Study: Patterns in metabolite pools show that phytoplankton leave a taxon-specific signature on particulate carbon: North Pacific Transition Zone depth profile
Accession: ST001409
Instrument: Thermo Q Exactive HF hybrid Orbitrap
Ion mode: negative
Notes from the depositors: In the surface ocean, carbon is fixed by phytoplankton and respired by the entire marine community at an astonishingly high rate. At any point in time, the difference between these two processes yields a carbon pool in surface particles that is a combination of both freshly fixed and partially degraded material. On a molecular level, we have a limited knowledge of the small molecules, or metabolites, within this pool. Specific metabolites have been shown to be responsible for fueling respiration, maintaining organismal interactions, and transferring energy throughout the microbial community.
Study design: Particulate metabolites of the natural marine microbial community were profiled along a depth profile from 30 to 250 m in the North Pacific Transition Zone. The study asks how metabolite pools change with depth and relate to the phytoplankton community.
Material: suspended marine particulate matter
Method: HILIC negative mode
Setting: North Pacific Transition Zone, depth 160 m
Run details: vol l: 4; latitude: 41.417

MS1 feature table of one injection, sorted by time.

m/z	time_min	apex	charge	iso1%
160.911	3.49	1.4e5	-	-
137.940	3.50	1.3e5	-	-
81.045	3.50	1.3e5	-	-
95.979	3.50	1.2e5	-	-
61.027	3.52	3.1e5	-	-
213.073	3.52	1.1e5	-	-
76.990	3.52	9.7e4	-	-
133.991	3.52	9.5e4	-	-
381.204	3.54	2.6e5	-	-
167.053	3.54	1.3e5	-	-
61.036	3.55	3.6e5	-	-
96.959	3.55	1.4e5	-	-
61.998	3.57	1.8e5	-	-
98.024	3.64	1.6e5	-	-
123.055	3.69	1.3e5	-	-
60.975	3.70	2.0e5	-	-
61.027	3.72	2.8e5	-	-
60.957	3.72	2.8e5	-	-
111.019	3.75	2.3e5	-	-
151.039	3.75	1.0e5	-	-
227.582	3.78	1.6e5	-	-
112.998	3.79	1.5e5	-	-
80.916	3.79	1.1e5	-	-
138.019	3.81	1.4e5	-	-
88.003	3.81	1.3e5	-	-
336.328	3.83	1.0e5	-	-
137.035	3.86	2.0e5	-	-
61.037	3.86	1.4e5	-	-
114.935	3.87	3.9e5	-	-
61.003	3.87	3.4e5	-	-
171.066	3.87	2.5e5	-	-
124.051	3.87	2.2e5	-	-
81.045	3.87	1.9e5	-	-
72.992	3.89	1.5e5	-	-
117.018	3.89	1.3e5	-	-
123.901	3.90	1.3e5	-	-
104.042	3.90	1.0e5	-	-
114.935	3.92	3.5e5	-	-
129.055	3.92	1.8e5	-	-
96.959	3.92	1.3e5	-	-
